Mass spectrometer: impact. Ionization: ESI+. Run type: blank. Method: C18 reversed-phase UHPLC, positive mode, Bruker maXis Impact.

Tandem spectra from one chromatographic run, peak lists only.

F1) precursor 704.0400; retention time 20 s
644.009 Th / 1.000 | 645.013 Th / 0.171 | 602.019 Th / 0.069

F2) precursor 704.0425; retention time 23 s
644.010 Th / 1.000 | 645.008 Th / 0.117

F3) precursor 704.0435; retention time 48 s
644.012 Th / 1.000 | 602.017 Th / 0.116 | 645.021 Th / 0.081 | 622.034 Th / 0.042

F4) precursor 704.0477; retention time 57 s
644.011 Th / 1.000 | 645.019 Th / 0.109 | 602.019 Th / 0.103 | 646.036 Th / 0.050

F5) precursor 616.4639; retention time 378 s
540.007 Th / 1.000 | 477.991 Th / 0.292 | 455.985 Th / 0.220 | 413.976 Th / 0.186 | 475.994 Th / 0.175 | 558.016 Th / 0.165 | 393.975 Th / 0.164 | 415.971 Th / 0.146 | 117.091 Th / 0.131 | 175.133 Th / 0.116 | 245.938 Th / 0.096

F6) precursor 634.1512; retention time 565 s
357.067 Th / 1.000 | 358.067 Th / 0.761 | 634.152 Th / 0.747 | 356.070 Th / 0.625 | 301.060 Th / 0.594 | 225.064 Th / 0.505 | 287.009 Th / 0.402 | 223.064 Th / 0.372 | 300.061 Th / 0.363 | 224.066 Th / 0.355 | 355.073 Th / 0.307 | 359.067 Th / 0.280 | 226.063 Th / 0.270 | 227.043 Th / 0.268 | 299.067 Th / 0.265 | 361.029 Th / 0.246 | 286.010 Th / 0.226 | 288.009 Th / 0.221 | 285.010 Th / 0.209 | 362.032 Th / 0.204 | 73.047 Th / 0.199 | 373.100 Th / 0.199 | 302.059 Th / 0.182 | 374.101 Th / 0.162 | 360.027 Th / 0.153 | 167.054 Th / 0.142 | 432.086 Th / 0.124 | 363.025 Th / 0.123

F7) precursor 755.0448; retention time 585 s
175.133 Th / 1.000 | 117.091 Th / 0.612 | 233.172 Th / 0.397 | 753.498 Th / 0.333

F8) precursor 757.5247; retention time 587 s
757.523 Th / 1.000 | 117.091 Th / 0.109 | 175.131 Th / 0.094 | 284.815 Th / 0.061 | 80.952 Th / 0.040

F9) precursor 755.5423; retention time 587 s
117.091 Th / 1.000 | 233.176 Th / 0.590 | 175.134 Th / 0.454 | 184.074 Th / 0.448

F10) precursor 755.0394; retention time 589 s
117.094 Th / 1.000 | 175.132 Th / 0.470 | 284.808 Th / 0.463 | 186.124 Th / 0.378 | 233.180 Th / 0.378 | 563.367 Th / 0.336 | 487.322 Th / 0.293

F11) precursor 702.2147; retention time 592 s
355.071 Th / 1.000 | 299.062 Th / 0.466 | 223.064 Th / 0.446 | 359.029 Th / 0.404 | 356.073 Th / 0.340 | 371.103 Th / 0.326 | 285.011 Th / 0.318 | 429.091 Th / 0.226 | 357.068 Th / 0.192 | 225.043 Th / 0.172 | 300.064 Th / 0.154 | 360.032 Th / 0.132 | 167.057 Th / 0.126 | 297.083 Th / 0.119 | 430.089 Th / 0.119 | 224.066 Th / 0.111 | 281.052 Th / 0.105 | 286.010 Th / 0.093 | 73.047 Th / 0.090 | 373.093 Th / 0.083 | 341.018 Th / 0.078 | 149.045 Th / 0.076 | 372.103 Th / 0.074 | 431.089 Th / 0.071 | 445.124 Th / 0.068 | 698.951 Th / 0.061 | 361.022 Th / 0.056 | 267.001 Th / 0.054

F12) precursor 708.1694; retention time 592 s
708.172 Th / 1.000 | 357.070 Th / 0.399 | 356.073 Th / 0.252 | 223.065 Th / 0.201 | 301.060 Th / 0.198 | 300.061 Th / 0.177 | 225.064 Th / 0.164 | 360.030 Th / 0.156 | 355.071 Th / 0.154 | 358.070 Th / 0.154 | 359.062 Th / 0.142 | 374.100 Th / 0.137 | 431.089 Th / 0.137 | 361.027 Th / 0.133 | 362.022 Th / 0.129 | 373.100 Th / 0.128 | 287.006 Th / 0.104 | 225.044 Th / 0.102 | 359.030 Th / 0.100 | 430.086 Th / 0.092 | 299.075 Th / 0.088 | 227.036 Th / 0.080 | 167.055 Th / 0.074 | 224.069 Th / 0.073 | 448.108 Th / 0.073 | 285.014 Th / 0.069 | 432.081 Th / 0.065 | 447.119 Th / 0.064

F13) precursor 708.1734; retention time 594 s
708.170 Th / 1.000 | 357.069 Th / 0.523 | 356.072 Th / 0.257 | 361.027 Th / 0.234 | 358.071 Th / 0.210 | 224.064 Th / 0.187 | 299.065 Th / 0.186 | 223.066 Th / 0.166 | 302.065 Th / 0.144 | 225.064 Th / 0.134 | 301.059 Th / 0.130 | 285.009 Th / 0.119 | 300.066 Th / 0.117 | 355.073 Th / 0.117 | 360.028 Th / 0.104 | 432.087 Th / 0.102 | 374.102 Th / 0.095 | 226.057 Th / 0.094 | 362.027 Th / 0.091 | 430.085 Th / 0.084 | 167.056 Th / 0.083 | 363.026 Th / 0.083 | 431.085 Th / 0.078 | 359.067 Th / 0.075 | 359.024 Th / 0.067 | 372.104 Th / 0.062 | 705.477 Th / 0.059 | 297.088 Th / 0.054

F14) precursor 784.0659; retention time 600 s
117.091 Th / 1.000 | 175.133 Th / 0.630 | 284.812 Th / 0.482 | 352.803 Th / 0.350
